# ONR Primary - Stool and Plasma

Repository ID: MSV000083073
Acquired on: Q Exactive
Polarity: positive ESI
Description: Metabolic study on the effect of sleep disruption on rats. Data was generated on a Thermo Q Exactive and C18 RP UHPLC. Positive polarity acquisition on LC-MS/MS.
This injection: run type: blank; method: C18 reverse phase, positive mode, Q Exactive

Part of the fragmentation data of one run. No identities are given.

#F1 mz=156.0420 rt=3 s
ProductMz;RA
55.935;0.05
72.938;0.72
73.938;0.03
74.097;0.19
74.938;0.05
90.948;0.23
96.969;0.03
108.958;0.05
113.964;0.90
114.965;0.08
115.964;0.10
128.951;0.03
130.063;0.11
131.974;0.45
132.976;0.06
133.974;0.03
149.985;0.03
156.042;1.00

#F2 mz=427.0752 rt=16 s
ProductMz;RA
84.912;0.08
98.976;0.11
158.996;0.17
170.996;0.24
177.007;0.13
182.996;0.12
189.007;0.25
201.007;0.34
219.017;0.31
237.028;0.15
243.017;0.22
261.028;1.00
265.023;0.12
273.028;0.09
279.038;0.48
291.038;0.16
321.049;0.28
427.076;0.10

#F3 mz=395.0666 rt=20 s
ProductMz;RA
143.019;0.11
145.035;0.16
159.050;0.15
161.029;0.12
169.034;0.60
171.050;0.11
181.035;0.12
187.045;0.80
189.024;0.15
199.045;0.22
213.024;0.11
231.035;0.27
243.034;0.08
257.014;0.11
275.025;1.00
287.025;0.38
293.035;0.29
305.035;0.08

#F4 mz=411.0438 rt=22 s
ProductMz;RA
98.976;0.24
116.986;0.19
143.001;0.38
158.996;0.14
161.012;0.46
170.996;0.12
177.008;0.18
185.012;0.19
186.991;0.15
203.023;0.22
205.002;0.50
223.012;0.40
245.051;0.28
248.991;0.36
267.002;0.45
272.991;0.12
291.002;1.00
309.012;0.44

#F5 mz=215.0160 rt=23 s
ProductMz;RA
56.965;0.03
70.066;0.12
71.050;0.04
72.082;0.04
73.029;0.06
86.060;0.05
87.044;0.09
97.029;0.04
98.975;0.05
116.071;0.10
119.018;0.04
146.996;0.06
149.002;0.07
161.012;0.04
168.065;0.04
169.132;0.08
173.016;0.04
215.016;1.00

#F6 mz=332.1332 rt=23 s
ProductMz;RA
60.056;0.07
70.066;0.10
73.029;0.06
85.029;0.06
108.081;1.00
112.087;0.06
116.071;0.10
134.061;0.10
136.076;0.20
152.071;0.70
158.092;0.07
170.081;0.13
170.996;0.06
175.119;0.07
226.144;0.06
274.119;0.09
314.124;0.44
332.133;0.65

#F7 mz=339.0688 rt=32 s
ProductMz;RA
60.050;0.02
129.158;0.03
158.843;0.03
185.042;0.04
326.344;0.03
339.068;1.00

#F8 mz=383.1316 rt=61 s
ProductMz;RA
55.058;0.05
58.977;0.06
110.850;0.06
221.041;0.11
383.133;1.00

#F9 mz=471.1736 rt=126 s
ProductMz;RA
69.034;0.07
113.881;0.04
153.018;1.00
154.022;0.41
155.023;0.22
173.077;0.04
402.149;0.04
471.175;0.26

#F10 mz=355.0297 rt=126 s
ProductMz;RA
53.904;0.03
121.065;0.11
198.991;0.08
208.976;0.31
226.986;1.00
244.997;0.29
246.000;0.04
248.145;0.04
263.008;0.06
313.025;0.06
337.036;0.11
355.033;0.37

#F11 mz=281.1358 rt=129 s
ProductMz;RA
91.896;0.06
217.014;0.05
223.093;0.12
281.136;1.00

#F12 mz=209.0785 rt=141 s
ProductMz;RA
56.966;0.02
84.960;0.02
121.065;0.02
121.102;0.01
149.023;0.06
149.060;0.03
163.039;0.02
177.055;0.03
181.049;0.03
184.004;0.02
184.968;0.01
186.965;0.02
194.020;0.03
203.939;0.05
209.078;1.00

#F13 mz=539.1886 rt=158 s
ProductMz;RA
104.944;0.03
132.888;0.03
175.037;0.77
176.040;0.04
387.835;0.03
539.189;1.00

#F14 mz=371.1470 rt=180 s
ProductMz;RA
112.063;0.03
137.060;0.05
167.070;0.07
204.076;0.12
209.154;0.11
237.027;0.04
263.812;0.04
371.146;1.00

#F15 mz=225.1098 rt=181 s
ProductMz;RA
56.966;0.09
74.886;0.05
93.070;0.05
121.948;0.05
137.059;0.08
169.100;0.05
207.137;0.06
225.110;1.00

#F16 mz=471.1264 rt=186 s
ProductMz;RA
123.044;0.07
145.026;0.22
185.042;0.19
187.037;0.07
228.985;0.07
378.670;0.06
471.124;1.00

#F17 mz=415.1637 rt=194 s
ProductMz;RA
227.059;0.27
245.069;1.00
246.073;0.06
263.080;0.75
264.083;0.03
268.086;0.04
286.096;0.02
415.163;0.34

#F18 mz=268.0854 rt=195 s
ProductMz;RA
105.034;0.05
107.086;0.03
136.062;0.02
171.033;0.06
189.044;0.05
189.128;0.04
201.081;0.03
209.047;0.02
227.059;0.36
228.061;0.04
245.069;1.00
246.073;0.03
263.080;0.53
264.084;0.04
268.086;0.06

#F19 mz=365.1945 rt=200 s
ProductMz;RA
279.117;0.04
301.094;0.06
326.355;0.04
347.184;0.07
365.193;1.00

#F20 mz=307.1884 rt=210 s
ProductMz;RA
95.049;0.03
95.086;0.04
109.101;0.03
114.014;0.03
119.085;0.03
123.080;0.03
133.101;0.03
243.138;0.07
243.176;0.04
289.180;0.09
307.187;1.00

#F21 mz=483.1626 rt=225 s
ProductMz;RA
140.068;0.10
182.104;0.07
330.356;0.07
408.117;0.09
483.162;1.00

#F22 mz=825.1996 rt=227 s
ProductMz;RA
92.024;0.05
217.878;0.06
229.011;0.31
409.090;1.00
439.100;0.63
485.021;0.07
523.771;0.07

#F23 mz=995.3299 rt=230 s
ProductMz;RA
60.940;0.06
140.881;0.05
159.042;0.54
205.046;0.05
288.109;0.05
291.155;0.05
378.656;0.05
397.126;0.11
412.149;0.46
413.153;0.07
534.357;0.05
609.231;1.00
610.234;0.11

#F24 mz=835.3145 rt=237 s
ProductMz;RA
175.037;0.86
189.052;0.10
205.047;1.00
206.051;0.09
218.056;0.08
232.071;0.07
249.074;0.05
321.008;0.04
346.910;0.05
382.139;0.05
415.138;0.05
425.155;0.13
430.870;0.05
441.149;0.05
455.168;0.20
481.228;0.05
541.061;0.04
688.344;0.04

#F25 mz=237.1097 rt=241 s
ProductMz;RA
57.034;0.03
162.091;0.25
163.095;0.03
176.048;0.02
191.034;0.18
193.050;0.29
194.055;0.02
195.117;0.03
204.042;0.03
207.029;0.31
208.032;0.02
218.118;0.03
221.044;0.04
222.052;1.00
223.056;0.05

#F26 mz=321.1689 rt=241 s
ProductMz;RA
105.070;0.09
107.086;0.09
131.086;0.14
145.101;0.17
147.116;0.09
159.117;0.12
173.133;0.10
187.148;0.53
197.132;0.11
215.143;0.14
217.122;0.21
229.160;0.08
233.153;0.23
257.154;0.10
275.164;0.26
289.085;0.09
303.159;0.12
321.168;1.00

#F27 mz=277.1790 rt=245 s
ProductMz;RA
81.070;0.03
93.070;0.04
95.086;0.04
97.065;0.04
109.065;0.11
109.101;0.04
111.081;0.04
121.101;0.12
123.080;0.17
135.117;0.04
139.112;0.04
149.096;0.04
157.101;0.04
213.163;0.09
231.137;0.05
231.174;0.20
259.169;0.04
277.178;1.00

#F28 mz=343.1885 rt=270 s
ProductMz;RA
121.028;0.23
131.050;0.26
137.059;0.27
143.895;0.13
176.046;0.14
177.055;0.17
190.970;0.13
191.070;0.54
199.111;0.16
253.157;0.14
285.113;0.19
295.096;0.28
299.093;0.18
299.164;0.30
313.106;1.00
314.112;0.21
323.154;0.22
341.164;0.49

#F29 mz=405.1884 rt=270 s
ProductMz;RA
60.940;0.56
62.908;0.61
73.882;0.66
90.949;0.61
150.097;0.63
193.085;1.00
207.783;0.58
232.820;0.66
310.748;0.82
323.744;0.69
373.198;0.98

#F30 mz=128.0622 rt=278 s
ProductMz;RA
55.055;0.05
59.889;0.03
81.034;0.04
81.070;0.06
83.050;0.05
86.956;0.05
86.965;0.04
88.988;0.03
109.029;0.06
109.102;0.04
122.019;0.06
128.062;1.00

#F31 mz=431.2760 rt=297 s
ProductMz;RA
59.972;0.20
70.952;0.20
87.111;0.23
314.211;0.29
371.218;1.00

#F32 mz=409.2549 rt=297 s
ProductMz;RA
64.950;0.83
134.924;0.89
157.941;0.86
248.212;1.00

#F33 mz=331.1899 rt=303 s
ProductMz;RA
107.086;0.21
133.101;0.13
135.081;0.12
147.081;0.40
151.112;0.10
161.060;0.21
161.096;0.08
163.075;0.23
203.071;0.12
203.107;0.37
243.138;0.09
253.195;0.08
267.174;0.28
285.184;0.19
289.144;0.12
297.185;0.07
313.180;0.09
331.189;1.00

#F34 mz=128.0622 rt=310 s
ProductMz;RA
55.945;0.03
59.931;0.04
71.050;0.05
81.071;0.03
83.049;0.04
85.007;0.07
86.956;0.04
91.902;0.04
101.060;0.04
109.102;0.04
112.064;0.04
122.019;0.04
128.062;1.00

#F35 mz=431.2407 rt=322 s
ProductMz;RA
113.131;0.04
352.345;0.04
353.209;0.05
371.219;0.12
431.236;1.00

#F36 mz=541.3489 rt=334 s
ProductMz;RA
55.055;0.07
67.055;0.04
79.055;0.04
83.086;0.12
95.086;0.07
97.102;0.07
107.086;0.07
109.102;0.06
111.081;0.10
125.096;0.10
144.016;0.04
155.107;0.05
175.097;0.08
189.113;0.08
298.087;0.04
438.524;0.05
523.339;0.10
541.352;1.00

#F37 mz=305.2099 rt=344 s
ProductMz;RA
69.071;0.08
71.086;0.12
83.086;0.09
93.070;0.08
95.086;0.11
105.070;0.10
107.086;0.10
109.101;0.13
121.101;0.12
131.086;0.10
133.101;0.09
149.096;0.11
159.116;0.09
187.213;0.07
259.170;0.16
259.205;0.08
287.201;0.15
305.209;1.00

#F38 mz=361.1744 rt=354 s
ProductMz;RA
60.045;0.02
62.983;0.03
106.050;0.03
321.182;0.70
339.193;0.06
343.164;0.18
361.175;1.00

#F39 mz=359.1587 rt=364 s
ProductMz;RA
67.022;0.01
94.893;0.01
97.049;0.02
157.973;0.02
184.923;0.01
187.112;0.03
188.115;0.03
243.135;0.08
301.176;0.02
314.111;0.01
315.244;0.01
316.199;0.03
317.202;0.09
318.207;0.02
345.784;0.02
353.439;0.01
359.159;1.00

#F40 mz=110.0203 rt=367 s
ProductMz;RA
55.055;0.04
67.055;0.37
67.936;0.03
68.058;0.03
68.943;0.04
69.071;0.03
72.938;0.04
77.999;0.04
79.055;0.03
81.034;0.03
81.070;0.12
87.005;1.00
88.005;0.05
90.948;0.03
91.055;0.03
96.010;0.17
97.010;0.05
105.004;0.02

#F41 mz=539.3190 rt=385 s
ProductMz;RA
57.071;0.10
67.055;0.07
81.071;0.12
83.086;0.10
95.086;0.13
107.086;0.09
109.065;0.07
125.096;0.17
149.096;0.08
450.071;0.08
504.404;0.09
539.319;1.00

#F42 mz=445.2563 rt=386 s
ProductMz;RA
125.097;0.06
129.875;0.05
401.264;0.14
431.484;0.06
445.254;1.00

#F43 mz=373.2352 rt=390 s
ProductMz;RA
66.009;0.06
66.021;0.06
189.127;0.13
291.306;0.08
351.185;0.16
373.235;1.00

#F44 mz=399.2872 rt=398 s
ProductMz;RA
55.055;0.07
57.071;0.17
67.055;0.11
81.071;0.08
83.086;0.09
97.102;0.12
109.102;0.17
125.096;0.12
129.853;0.06
189.111;0.10
329.165;0.08
399.287;1.00

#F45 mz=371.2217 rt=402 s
ProductMz;RA
81.100;0.06
112.961;0.06
141.032;0.06
187.112;1.00
188.114;0.10
269.187;0.07
367.069;0.07
371.219;0.18

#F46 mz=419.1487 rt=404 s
ProductMz;RA
71.086;0.09
77.929;0.06
106.113;0.05
170.073;0.10
171.078;0.07
197.096;0.44
212.119;1.00
213.123;0.13
227.108;0.07
317.777;0.06
337.205;0.11
377.104;0.10
391.180;0.07
419.146;0.14

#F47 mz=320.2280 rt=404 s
ProductMz;RA
64.048;0.05
66.947;0.04
67.055;0.06
71.086;0.05
80.973;0.05
93.070;0.06
95.086;0.07
107.085;0.07
109.066;0.04
109.101;0.10
133.101;0.06
135.117;0.05
149.095;0.06
151.111;0.11
223.169;0.07
255.212;0.07
273.220;0.11
320.227;1.00

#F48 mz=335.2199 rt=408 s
ProductMz;RA
52.980;0.09
56.965;0.09
81.070;0.12
93.070;0.15
95.086;0.11
109.101;0.13
119.086;0.13
191.992;0.10
335.224;1.00

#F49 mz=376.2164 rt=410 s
ProductMz;RA
57.071;0.03
60.075;0.03
73.983;0.03
91.055;0.03
131.943;0.03
335.189;1.00
335.227;0.07
336.192;0.14
353.199;0.83
354.202;0.09
371.207;0.08

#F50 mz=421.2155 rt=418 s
ProductMz;RA
109.101;0.03
239.107;0.03
339.163;0.02
357.174;0.03
375.184;0.16
393.195;1.00
394.198;0.10
398.200;0.04
411.205;0.05
416.211;0.15
417.209;0.02

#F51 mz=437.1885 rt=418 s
ProductMz;RA
125.096;0.07
210.975;0.06
305.099;0.11
307.114;0.23
325.123;0.06
359.135;0.07
396.162;0.10
414.172;1.00
415.176;0.20
437.187;0.13

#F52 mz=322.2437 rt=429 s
ProductMz;RA
55.042;0.07
69.055;0.07
71.086;0.09
79.908;0.07
81.070;0.10
95.086;0.10
206.804;0.08
216.035;0.08
322.243;1.00

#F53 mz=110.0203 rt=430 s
ProductMz;RA
55.055;0.02
67.055;0.15
67.936;0.03
68.943;0.02
69.071;0.04
72.938;0.04
77.999;0.04
79.055;0.02
81.071;0.04
86.007;0.03
87.005;1.00
88.005;0.10
90.948;0.04
96.010;0.22
97.010;0.12

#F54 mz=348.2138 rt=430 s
ProductMz;RA
105.031;0.11
109.101;0.05
176.068;0.27
218.078;0.38
232.093;0.08
293.961;0.06
301.214;0.07
348.215;1.00

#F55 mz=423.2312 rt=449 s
ProductMz;RA
109.102;0.03
359.187;0.02
377.200;0.13
391.177;0.03
395.210;1.00
396.213;0.11
400.215;0.08
413.219;0.06
418.227;0.17

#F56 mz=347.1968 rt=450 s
ProductMz;RA
69.046;0.04
87.091;0.05
256.788;0.05
347.194;1.00

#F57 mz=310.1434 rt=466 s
ProductMz;RA
54.077;0.03
69.906;0.04
81.070;0.06
108.077;0.05
109.101;0.04
153.091;0.05
217.920;0.05
239.057;0.10
240.065;1.00
241.069;0.10
310.143;0.90

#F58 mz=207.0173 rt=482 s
ProductMz;RA
84.960;0.04
113.964;0.02
115.964;1.00
116.972;0.06
133.975;0.48
148.087;0.03
156.991;0.05
165.114;0.03
165.991;0.06
166.097;0.03
184.001;0.14
190.097;0.03

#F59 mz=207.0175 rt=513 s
ProductMz;RA
83.061;0.02
102.956;0.03
115.964;1.00
116.972;0.05
133.975;0.57
142.975;0.02
156.990;0.09
165.113;0.05
165.991;0.09
184.002;0.19

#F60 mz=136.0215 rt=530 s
ProductMz;RA
62.948;0.03
90.086;0.03
91.055;0.03
93.071;0.04
94.900;0.04
107.086;0.04
109.076;0.08
116.076;0.04
136.022;1.00

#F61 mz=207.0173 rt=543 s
ProductMz;RA
115.964;1.00
116.973;0.05
124.087;0.02
133.975;0.47
142.975;0.02
148.087;0.03
156.990;0.07
165.114;0.06
165.991;0.07
166.098;0.03
184.002;0.16

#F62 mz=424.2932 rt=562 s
ProductMz;RA
52.026;0.02
57.071;0.03
102.875;0.03
124.088;0.03
136.852;0.03
225.074;0.03
251.082;0.28
252.085;1.00
253.087;0.86
254.090;0.15
309.156;0.17
310.160;0.29
311.164;0.20
323.169;0.03
351.201;0.16
352.205;0.36
353.209;0.10
424.294;0.30

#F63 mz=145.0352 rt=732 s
ProductMz;RA
62.930;0.02
84.960;0.12
97.008;0.08
99.045;0.03
102.971;0.03
121.966;0.13
122.019;1.00
140.030;0.02
145.035;0.05
